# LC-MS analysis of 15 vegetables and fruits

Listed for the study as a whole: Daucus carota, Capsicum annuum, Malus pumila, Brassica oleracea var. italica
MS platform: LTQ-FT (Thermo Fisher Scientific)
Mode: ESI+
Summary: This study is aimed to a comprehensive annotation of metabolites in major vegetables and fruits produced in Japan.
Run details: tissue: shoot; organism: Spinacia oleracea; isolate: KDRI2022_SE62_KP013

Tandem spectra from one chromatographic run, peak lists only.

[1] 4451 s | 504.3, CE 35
productMz = { 183.7, 191.1, 215.0, 233.1, 241.3, 283.1, 305.1, 307.2, 313.3, 323.0, 325.2, 329.2, 341.3, 359.3, 377.2, 394.8, 395.4, 406.3, 433.6, 434.4, 469.1, 477.3, 486.6, 487.4 };
h = { 2, 2, 9, 25, 2, 2, 4, 12, 2, 2, 100, 10, 17, 10, 14, 5, 5, 4, 2, 3, 33, 3, 40, 6 };

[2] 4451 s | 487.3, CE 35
productMz = { 169.3, 197.3, 199.2, 215.1, 244.1, 249.2, 255.2, 265.3, 271.2, 275.3, 282.2, 304.3, 325.2, 331.3, 341.4, 342.3, 343.4, 347.3, 367.4, 391.4, 395.2, 396.6, 397.5, 447.3, 469.2, 472.0, 473.5, 487.2 };
h = { 13, 9, 11, 8, 9, 11, 6, 7, 10, 12, 25, 9, 25, 16, 10, 21, 12, 12, 8, 15, 7, 7, 12, 10, 100, 14, 8, 13 };

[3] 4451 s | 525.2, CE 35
productMz = { 154.0, 209.2, 271.2, 275.2, 289.1, 292.9, 335.0, 347.0, 348.3, 349.1, 363.1, 367.3, 374.5, 397.1, 418.3, 430.3, 433.2, 437.0, 449.1, 451.2, 453.3, 467.5, 487.8, 497.6, 506.2, 507.4, 508.5, 510.4 };
h = { 15, 15, 12, 22, 85, 45, 10, 39, 13, 100, 14, 46, 16, 12, 14, 9, 13, 31, 34, 9, 6, 23, 9, 32, 18, 32, 17, 10 };

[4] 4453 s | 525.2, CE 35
productMz = { 225.4, 243.1, 274.8, 289.3, 293.0, 347.0, 348.4, 349.2, 351.3, 353.4, 363.0, 364.2, 380.2, 402.1, 404.3, 407.3, 413.2, 433.0, 463.3, 466.1, 479.0, 489.3, 507.6 };
h = { 8, 35, 8, 53, 9, 23, 46, 100, 12, 6, 16, 27, 8, 35, 16, 11, 32, 13, 9, 7, 66, 37, 51 };

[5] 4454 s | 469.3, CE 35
productMz = { 145.0, 149.0, 159.0, 171.1, 173.1, 187.0, 201.0, 213.0, 215.1, 231.1, 233.2, 239.2, 249.1, 275.3, 281.2, 295.3, 305.2, 307.1, 313.2, 323.3, 341.2, 349.2, 359.3, 361.3, 377.2, 415.2, 433.2, 451.3 };
h = { 6, 6, 10, 10, 9, 5, 7, 9, 27, 6, 14, 8, 5, 6, 6, 6, 10, 100, 6, 14, 16, 7, 10, 5, 16, 42, 23, 57 };

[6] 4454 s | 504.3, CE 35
productMz = { 182.3, 215.2, 216.1, 233.2, 234.2, 263.2, 289.2, 300.2, 307.0, 308.2, 325.1, 326.1, 329.1, 333.4, 341.7, 342.3, 344.2, 360.2, 378.2, 381.3, 396.1, 407.4, 425.2, 446.2, 469.6, 470.3, 487.2, 488.0 };
h = { 4, 8, 12, 12, 12, 100, 5, 6, 7, 16, 42, 97, 22, 10, 5, 4, 4, 8, 29, 6, 20, 13, 18, 7, 15, 52, 26, 41 };

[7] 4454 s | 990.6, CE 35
productMz = { 453.4, 545.7, 566.4, 588.4, 611.2, 634.1, 693.5, 712.2, 746.0, 764.5, 814.7, 829.3, 902.2, 931.7, 958.0, 962.3, 972.3 };
h = { 26, 20, 41, 29, 28, 22, 45, 17, 11, 43, 100, 39, 22, 40, 39, 47, 28 };

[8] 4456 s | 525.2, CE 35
productMz = { 159.3, 185.1, 199.3, 267.0, 275.0, 293.2, 335.0, 336.5, 341.4, 347.0, 349.0, 353.3, 362.3, 384.7, 393.5, 409.3, 426.4, 440.1, 447.5, 450.7, 464.5, 467.2, 481.2, 507.7 };
h = { 10, 12, 16, 13, 49, 33, 10, 8, 46, 91, 100, 12, 10, 17, 23, 37, 37, 25, 9, 33, 20, 12, 22, 33 };

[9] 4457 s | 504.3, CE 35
productMz = { 182.1, 233.1, 234.1, 254.2, 263.1, 289.3, 293.1, 307.2, 308.3, 313.3, 317.6, 324.3, 325.3, 326.2, 329.1, 333.3, 342.4, 344.3, 360.3, 378.3, 381.3, 395.9, 407.3, 425.2, 460.4, 470.1, 486.8, 487.8 };
h = { 4, 13, 15, 5, 100, 7, 7, 8, 12, 3, 4, 4, 36, 66, 15, 5, 5, 5, 13, 18, 7, 19, 12, 10, 4, 45, 3, 44 };

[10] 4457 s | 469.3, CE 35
productMz = { 145.0, 147.1, 159.1, 171.0, 173.1, 185.1, 201.0, 213.1, 215.2, 227.2, 229.1, 231.1, 233.2, 239.2, 281.2, 287.1, 295.2, 305.3, 307.2, 323.2, 341.3, 349.3, 359.2, 377.2, 391.3, 415.3, 433.3, 451.2 };
h = { 8, 6, 10, 10, 10, 7, 8, 11, 33, 8, 8, 7, 18, 6, 8, 7, 6, 9, 100, 18, 17, 10, 9, 20, 7, 34, 29, 61 };

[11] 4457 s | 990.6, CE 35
productMz = { 467.1, 468.1, 469.3, 553.1, 588.6, 627.9, 639.3, 698.5, 768.1, 802.5, 810.4, 814.3, 828.3, 958.4, 972.3 };
h = { 23, 21, 23, 24, 55, 17, 54, 23, 77, 33, 41, 15, 67, 17, 100 };

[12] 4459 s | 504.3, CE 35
productMz = { 182.0, 215.2, 216.2, 233.0, 234.1, 236.2, 263.2, 307.0, 308.2, 313.6, 324.2, 325.1, 326.2, 329.1, 333.3, 340.9, 342.1, 360.2, 377.2, 378.3, 395.0, 396.2, 407.4, 425.2, 470.2, 487.2, 487.9, 497.3 };
h = { 4, 4, 7, 16, 22, 4, 74, 3, 10, 3, 5, 24, 100, 17, 2, 3, 7, 16, 4, 23, 5, 23, 9, 12, 50, 26, 41, 4 };
